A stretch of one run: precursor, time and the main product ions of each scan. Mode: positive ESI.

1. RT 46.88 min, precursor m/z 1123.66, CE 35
**High [above 30% of base peak]** 1065.63	1066.65
**Mid [10-30%]** 1105.70	1067.65	1106.68
**Low [below 10%]** 994.60	1107.72	995.58	1037.65	1038.63	1095.67	863.55	1096.72

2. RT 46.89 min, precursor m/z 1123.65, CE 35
**High [above 30% of base peak]** 1065.66	1066.63
**Mid [10-30%]** 1105.68	1067.71	1106.65
**Low [below 10%]** 994.57	995.59	1037.61	1107.73	1096.51	1038.63	863.65

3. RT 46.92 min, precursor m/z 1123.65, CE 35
**High [above 30% of base peak]** 1065.63	1066.68
**Mid [10-30%]** 1105.67	1067.75	1106.72
**Low [below 10%]** 994.61	1107.71	1095.67	1037.68	995.61	1038.57	863.54

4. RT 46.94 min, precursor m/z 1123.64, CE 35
**High [above 30% of base peak]** 1065.60	1066.63
**Mid [10-30%]** 1105.63	1106.64	1067.68
**Low [below 10%]** 994.56	1107.75	995.66	1095.50	1038.62	1037.60	863.48

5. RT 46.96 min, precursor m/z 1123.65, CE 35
**High [above 30% of base peak]** 1065.66	1066.65
**Mid [10-30%]** 1105.71	1067.71	1106.74	994.63
**Low [below 10%]** 995.65	1107.81	1095.65	863.57	1038.76	1037.67	1061.70

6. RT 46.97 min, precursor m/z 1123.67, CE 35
**High [above 30% of base peak]** 1065.63	1066.66
**Mid [10-30%]** 1105.67	1067.72	1106.73
**Low [below 10%]** 994.57	995.55	1107.67	1037.69	1095.73	863.65	1038.66	1096.62

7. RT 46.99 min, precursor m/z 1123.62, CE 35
**High [above 30% of base peak]** 1065.68	1066.62
**Mid [10-30%]** 1105.64	1067.66	1106.67
**Low [below 10%]** 994.56	1107.75	995.73	1037.68	1095.64	1061.73	1038.72	863.49

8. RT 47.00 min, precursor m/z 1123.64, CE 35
**High [above 30% of base peak]** 1065.63	1066.64
**Mid [10-30%]** 1105.66	1067.62	1106.66
**Low [below 10%]** 994.49	995.59	1095.61	1107.66	1037.70	1096.61	1038.65	863.47	898.44

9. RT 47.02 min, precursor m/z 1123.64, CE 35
**High [above 30% of base peak]** 1065.64	1066.58
**Mid [10-30%]** 1105.69	1067.62	1106.62
**Low [below 10%]** 994.57	995.60	1037.65	1107.74	1095.58	1038.81	1096.61	863.38

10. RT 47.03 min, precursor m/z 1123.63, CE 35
**High [above 30% of base peak]** 1065.61	1066.60
**Mid [10-30%]** 1105.63	1067.61	1106.68	994.55
**Low [below 10%]** 995.63	1107.73	1095.75	1096.73	863.37	1038.67	1037.74

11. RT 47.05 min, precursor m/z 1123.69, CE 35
**High [above 30% of base peak]** 1065.61	1066.62
**Mid [10-30%]** 1105.65	1067.70	1106.70
**Low [below 10%]** 994.61	1107.79	1037.61	1095.64	1038.61	995.62	863.47	948.65	1096.68

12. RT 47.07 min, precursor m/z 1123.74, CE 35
**High [above 30% of base peak]** 1065.65	1066.63
**Mid [10-30%]** 1105.68	1067.74	1106.67
**Low [below 10%]** 994.57	1107.79	995.60	1037.62	1095.64	1038.63	863.49

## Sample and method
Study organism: Lotus japonicus
Acquired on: LTQ-FT (Thermo Fisher Scientific)
Run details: tissue: flower; organism: Lotus japonicus; ecotype: MG-20
Data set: Metabolic profiling of flavonoids in Lotus japonicus
